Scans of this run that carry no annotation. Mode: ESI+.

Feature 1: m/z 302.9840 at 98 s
m/z 223.0279/100.0  241.0389/44.8  302.9847/39.9  205.0171/10.8.

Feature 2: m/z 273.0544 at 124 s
m/z 268.0497/100.0  206.0490/98.4  250.0388/70.2  232.9287/66.9  250.9383/48.8  224.0589/35.0  84.9599/27.2  128.9736/23.4  204.9336/21.2  232.0287/19.7  222.9448/9.3  167.0384/7.9  96.9837/7.7  192.9098/6.7  56.9652/6.7  176.9389/6.6  132.0808/6.1  269.0534/6.0  220.9059/5.9  204.1621/4.9  192.7779/4.3.

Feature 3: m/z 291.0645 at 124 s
m/z 268.0491/100.0  206.0488/62.4  250.0392/57.0  224.0602/16.8  140.0682/16.5  248.9011/8.7  188.0390/6.0  269.0519/4.9  86.0963/4.4  128.9737/4.3  232.0279/4.2  262.1167/4.1  51.0684/3.3.

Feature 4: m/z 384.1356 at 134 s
m/z 297.0665/100.0  192.0571/36.7  191.0489/12.0  384.1357/6.9  212.1046/6.7  140.0681/6.1  298.0690/5.9  310.0968/4.8  184.1340/4.6  91.9289/3.9  267.3308/3.8  173.0609/3.6  298.3275/3.6  178.9293/3.2  134.0009/2.6.

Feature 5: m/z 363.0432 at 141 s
m/z 353.0594/100.0  363.0437/53.2  335.0483/35.5  208.0395/25.5  226.0501/15.3  354.0618/10.5  317.0375/8.8  180.0446/6.6  84.9599/6.4  198.0551/6.1  186.0526/4.3  344.0540/4.1  289.0971/3.5  271.0857/3.5  278.0120/1.7  336.0507/1.7  231.9944/1.7  102.9702/1.3  250.0054/1.2  56.9654/1.2  232.9276/1.0.

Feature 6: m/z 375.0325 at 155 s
m/z 247.0275/100.0  328.9997/79.9  56.9653/68.9  265.0381/62.9  347.0108/48.9  229.0172/27.5  120.0814/9.5  283.0472/7.3  83.9761/6.2  299.0341/6.0  67.9263/5.5  66.9963/5.4  88.0516/5.2  89.9517/5.1.

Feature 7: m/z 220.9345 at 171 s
m/z 90.9766/100.0  174.0918/22.2  174.9848/21.7  175.0276/10.6  198.0014/6.6  105.0699/5.4  175.0953/4.7  130.0646/4.7  176.0701/4.2  197.0124/3.6  156.0810/3.3  149.0239/3.2  69.0033/2.4  60.9202/2.4.

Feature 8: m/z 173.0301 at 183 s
m/z 150.0143/100.0  122.0193/60.4  148.9771/17.6  132.0037/16.1  99.0032/9.1  130.9667/7.0  149.9404/6.0  125.9610/5.5  107.9505/3.2  130.0393/3.2  90.9036/2.6  89.9400/2.3  86.0966/2.3  84.9598/2.1  72.0810/2.1  131.9297/2.0  118.0656/1.7  97.0076/1.2  173.0300/1.1  151.0177/1.1  145.0349/1.1.

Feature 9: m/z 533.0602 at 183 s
m/z 347.0444/100.0  365.0542/52.4  389.0555/17.1  399.0383/16.1  348.0473/7.6  371.0421/7.0  358.0700/5.5  329.0325/4.7  469.8919/4.4  89.9564/4.3.

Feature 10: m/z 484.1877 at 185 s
m/z 397.1194/100.0  191.0490/49.1  277.0611/21.3  134.9988/13.2  192.0569/12.0  398.1203/11.5  484.1850/11.4  381.1240/10.4  312.1570/8.8  259.0504/3.5  261.0673/3.4  133.9911/3.0  231.0565/2.4  437.5070/2.0  456.9139/1.9  163.9055/1.9  287.1025/1.8  352.1918/1.8  306.3678/1.8  91.9665/1.8  112.9677/1.7  163.9198/1.7  111.0700/1.6  84.0811/1.6.

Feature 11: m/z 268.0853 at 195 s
m/z 245.0695/100.0  263.0801/53.6  227.0592/43.1  171.0329/3.5  246.0724/3.1  151.0750/2.8  264.0845/2.8  193.0850/2.6  189.0431/2.6  95.0857/2.3  123.1165/2.3  69.0337/2.2  121.1007/2.1  209.1173/2.0  135.1795/1.9  81.0702/1.9  63.9903/1.5  52.0101/1.5.

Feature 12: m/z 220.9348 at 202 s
m/z 90.9766/100.0  174.9853/15.3  198.0005/11.8  164.1070/9.0  204.0482/4.5  175.0279/4.0  161.0064/3.0  203.1070/3.0  115.9542/2.7.
